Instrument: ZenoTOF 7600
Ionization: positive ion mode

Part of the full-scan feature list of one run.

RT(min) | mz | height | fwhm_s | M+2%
5.33 | 1076.922 | 2.3e2 | 1 | -
5.33 | 943.063 | 2.0e2 | 1 | -
5.33 | 1065.565 | 4.5e2 | 1 | -
5.33 | 1159.455 | 2.6e2 | 1 | -
5.33 | 1146.834 | 2.1e2 | 1 | -
5.33 | 995.063 | 2.0e2 | 1 | -
5.33 | 1065.997 | 3.9e2 | 1 | -
5.33 | 746.348 | 3.7e2 | 1 | -
5.33 | 1077.355 | 2.6e2 | 3 | -
5.33 | 1160.150 | 2.1e2 | 1 | -
5.34 | 838.275 | 8.9e2 | 1 | -
5.34 | 785.576 | 6.6e2 | 1 | -
5.34 | 838.112 | 5.5e2 | 1 | -
5.34 | 932.496 | 4.8e2 | 1 | -
5.34 | 785.736 | 4.3e2 | 1 | -
5.34 | 942.622 | 4.7e2 | 1 | -
5.34 | 1159.687 | 3.8e2 | 1 | -
5.34 | 1005.731 | 2.9e2 | 1 | -
5.34 | 1065.276 | 2.3e2 | 1 | -
5.34 | 1508.095 | 3.8e2 | 3 | -
5.34 | 942.874 | 3.6e2 | 2 | -
5.34 | 838.054 | 3.2e2 | 3 | -
5.34 | 785.840 | 2.6e2 | 1 | -
5.34 | 794.315 | 2.6e2 | 1 | -
5.34 | 887.176 | 2.1e2 | 1 | -
5.34 | 829.107 | 8.8e2 | 1 | -
5.35 | 1507.189 | 7.2e2 | 1 | -
5.35 | 1147.219 | 7.0e2 | 1 | -
5.35 | 1242.989 | 5.6e2 | 1 | -
5.35 | 1255.993 | 4.1e2 | 1 | -
5.35 | 1005.464 | 3.2e2 | 1 | -
5.35 | 1077.283 | 1.8e2 | 1 | -
5.35 | 793.999 | 4.3e2 | 1 | -
5.35 | 994.594 | 4.1e2 | 2 | -
5.35 | 1065.564 | 4.1e2 | 3 | -
5.35 | 1065.493 | 4.0e2 | 1 | -
5.35 | 1243.324 | 2.3e2 | 1 | -
5.35 | 1005.330 | 1.9e2 | 1 | -
5.35 | 838.224 | 5.4e2 | 1 | -
5.35 | 1507.293 | 3.8e2 | 3 | -
5.35 | 1077.641 | 3.1e2 | 1 | -
5.35 | 1065.205 | 2.6e2 | 1 | -
5.35 | 1160.072 | 2.4e2 | 1 | -
5.35 | 1147.762 | 3.2e2 | 1 | -
5.36 | 878.055 | 6.5e2 | 1 | -
5.36 | 1370.078 | 4.9e2 | 1 | -
5.36 | 932.872 | 4.2e2 | 2 | -
5.36 | 754.549 | 2.3e2 | 1 | -
5.36 | 1508.398 | 2.2e2 | 1 | -
5.36 | 746.498 | 2.2e2 | 1 | -
5.36 | 877.996 | 9.0e2 | 1 | -
5.36 | 785.469 | 5.7e2 | 1 | -
5.36 | 942.810 | 5.3e2 | 1 | -
5.36 | 785.575 | 4.7e2 | 2 | -
5.36 | 1356.266 | 4.0e2 | 1 | -
5.36 | 794.054 | 3.6e2 | 1 | -
5.36 | 829.443 | 3.2e2 | 1 | -
5.36 | 943.122 | 1.9e2 | 2 | -
5.36 | 932.997 | 1.8e2 | 1 | -
5.36 | 746.247 | 1.8e2 | 2 | -
5.36 | 1147.915 | 1.7e2 | 2 | -
5.36 | 995.064 | 3.9e2 | 1 | -
5.36 | 1492.090 | 2.8e2 | 1 | -
5.36 | 1506.791 | 2.5e2 | 1 | -
5.36 | 746.299 | 2.2e2 | 1 | -
5.36 | 1159.998 | 2.1e2 | 1 | -
5.36 | 994.996 | 2.6e2 | 1 | -
5.37 | 932.932 | 2.8e2 | 1 | -
5.37 | 1159.455 | 2.6e2 | 1 | -
5.37 | 1243.236 | 4.3e2 | 1 | -
5.37 | 1256.578 | 4.0e2 | 1 | -
5.37 | 942.998 | 3.2e2 | 1 | -
5.37 | 1065.419 | 2.8e2 | 2 | -
5.37 | 878.174 | 2.3e2 | 1 | -
5.37 | 754.349 | 2.0e2 | 1 | -
5.37 | 994.728 | 5.1e2 | 2 | -
5.37 | 877.641 | 2.8e2 | 1 | -
5.37 | 1355.714 | 5.6e2 | 1 | -
5.37 | 1370.174 | 3.1e2 | 1 | -
5.38 | 829.053 | 9.2e2 | 1 | -
5.38 | 1507.493 | 7.5e2 | 1 | -
5.38 | 887.586 | 2.2e2 | 1 | -
5.38 | 994.663 | 6.7e2 | 2 | -
5.38 | 1508.094 | 4.4e2 | 1 | -
5.38 | 1355.535 | 3.7e2 | 2 | -
5.38 | 887.291 | 3.0e2 | 1 | -
5.38 | 1077.283 | 2.2e2 | 1 | -
5.38 | 668.178 | 2.1e2 | 1 | -
5.38 | 746.549 | 1.9e2 | 1 | -
5.38 | 785.630 | 6.9e2 | 1 | -
5.38 | 932.497 | 6.5e2 | 1 | -
5.38 | 838.001 | 3.9e2 | 1 | -
5.38 | 1256.411 | 3.3e2 | 1 | -
5.38 | 785.367 | 2.3e2 | 1 | -
5.38 | 932.747 | 6.7e2 | 1 | -
5.38 | 877.702 | 4.6e2 | 1 | -
5.38 | 1005.265 | 3.6e2 | 1 | -
5.38 | 1355.352 | 3.3e2 | 3 | -
5.38 | 932.430 | 2.9e2 | 1 | -
5.38 | 1370.724 | 1.7e2 | 5 | -
5.38 | 887.352 | 5.0e2 | 2 | -
5.38 | 942.814 | 4.2e2 | 1 | -
5.38 | 942.620 | 3.3e2 | 1 | -
5.38 | 1005.397 | 3.0e2 | 1 | -
5.38 | 1369.994 | 2.7e2 | 1 | -
5.38 | 1065.921 | 2.6e2 | 1 | -
5.39 | 1256.496 | 6.5e2 | 1 | -
5.39 | 1147.377 | 5.3e2 | 2 | -
5.39 | 1147.995 | 3.0e2 | 1 | -
5.39 | 932.370 | 2.4e2 | 1 | -
5.39 | 1256.080 | 5.5e2 | 1 | -
5.39 | 838.222 | 4.8e2 | 1 | -
5.39 | 838.168 | 4.4e2 | 1 | -
5.39 | 785.787 | 3.2e2 | 2 | -
5.39 | 1005.732 | 2.4e2 | 1 | -
5.39 | 1147.456 | 8.0e2 | 1 | -
5.39 | 932.558 | 6.5e2 | 2 | -
5.39 | 1242.403 | 4.2e2 | 1 | -
5.39 | 793.946 | 3.3e2 | 1 | -
5.39 | 1159.529 | 3.2e2 | 1 | -
5.39 | 887.528 | 2.5e2 | 2 | -
5.39 | 878.286 | 2.2e2 | 1 | -
5.40 | 1065.707 | 6.8e2 | 1 | -
5.40 | 942.874 | 3.5e2 | 2 | -
5.40 | 1674.209 | 3.2e2 | 1 | -
5.40 | 746.349 | 2.7e2 | 1 | -
5.40 | 838.055 | 2.7e2 | 1 | -
5.40 | 1005.466 | 2.6e2 | 1 | -
5.40 | 838.277 | 2.4e2 | 2 | -
5.40 | 746.397 | 2.2e2 | 1 | -
5.40 | 1159.996 | 1.9e2 | 2 | -
5.40 | 1147.683 | 4.9e2 | 1 | -
5.40 | 942.937 | 4.5e2 | 1 | -
5.40 | 1146.912 | 2.6e2 | 1 | -
5.40 | 794.053 | 2.5e2 | 1 | -
5.40 | 877.644 | 2.0e2 | 1 | -
5.40 | 1065.348 | 1.8e2 | 1 | -
5.40 | 932.869 | 3.5e2 | 1 | -
5.40 | 878.115 | 2.8e2 | 1 | -
5.40 | 1255.911 | 2.5e2 | 1 | -
5.40 | 887.234 | 2.1e2 | 1 | -
5.40 | 1657.989 | 2.0e2 | 1 | -
5.40 | 1243.408 | 1.9e2 | 2 | -
5.40 | 1370.906 | 1.7e2 | 1 | -
5.41 | 794.000 | 3.0e2 | 1 | -
5.41 | 942.998 | 2.6e2 | 1 | -
5.41 | 838.000 | 2.0e2 | 2 | -
5.41 | 887.412 | 3.3e2 | 1 | -
5.41 | 1159.533 | 2.7e2 | 2 | -
5.41 | 746.450 | 2.0e2 | 1 | -
5.41 | 829.331 | 6.9e2 | 1 | -
5.41 | 785.681 | 3.9e2 | 2 | -
5.41 | 994.528 | 3.9e2 | 1 | -
5.41 | 785.419 | 3.5e2 | 1 | -
5.41 | 1159.843 | 3.2e2 | 1 | -
5.41 | 1242.490 | 3.1e2 | 1 | -
5.41 | 1065.205 | 2.2e2 | 1 | -
5.41 | 878.055 | 5.4e2 | 1 | -
5.41 | 1674.656 | 4.7e2 | 1 | -
5.41 | 838.500 | 3.4e2 | 1 | -
5.42 | 994.996 | 3.8e2 | 1 | -
5.42 | 746.350 | 3.6e2 | 0 | -
5.42 | 942.937 | 2.8e2 | 1 | -
5.42 | 794.316 | 1.9e2 | 1 | -
5.42 | 1065.421 | 3.4e2 | 1 | -
5.42 | 794.264 | 3.2e2 | 1 | -
5.42 | 794.158 | 2.6e2 | 3 | -
5.42 | 1657.766 | 2.4e2 | 2 | -
5.42 | 1243.241 | 4.3e2 | 1 | -
5.42 | 1243.075 | 4.2e2 | 2 | -
5.42 | 1147.839 | 2.4e2 | 2 | -
5.42 | 794.211 | 2.4e2 | 1 | -
5.42 | 785.787 | 2.1e2 | 1 | -
5.42 | 943.062 | 1.9e2 | 2 | -
5.43 | 1065.493 | 4.6e2 | 1 | -
5.43 | 1147.610 | 4.2e2 | 2 | -
5.43 | 1005.464 | 3.8e2 | 1 | -
5.43 | 754.452 | 3.1e2 | 1 | -
5.43 | 1256.412 | 2.5e2 | 1 | -
5.43 | 1077.210 | 2.2e2 | 3 | -
5.43 | 1242.905 | 9.8e2 | 1 | -
5.43 | 1146.990 | 6.4e2 | 1 | -
5.43 | 829.275 | 5.5e2 | 1 | -
5.43 | 1005.533 | 3.5e2 | 1 | -
5.43 | 1159.763 | 2.6e2 | 1 | -
5.43 | 746.297 | 2.4e2 | 1 | -
5.43 | 785.366 | 2.1e2 | 1 | -
5.43 | 828.941 | 1.9e2 | 1 | -
5.43 | 932.994 | 1.7e2 | 1 | -
5.43 | 1507.694 | 4.6e2 | 2 | -
5.43 | 785.682 | 4.1e2 | 1 | -
5.43 | 942.751 | 3.8e2 | 1 | -
5.43 | 1147.764 | 2.4e2 | 1 | -
5.44 | 887.293 | 5.1e2 | 1 | -
5.44 | 785.628 | 3.5e2 | 1 | -
5.44 | 837.998 | 2.7e2 | 1 | -
5.44 | 1657.986 | 2.5e2 | 2 | -
5.44 | 932.494 | 3.3e2 | 1 | -
5.44 | 794.105 | 3.1e2 | 1 | -
5.44 | 838.111 | 3.8e2 | 1 | -
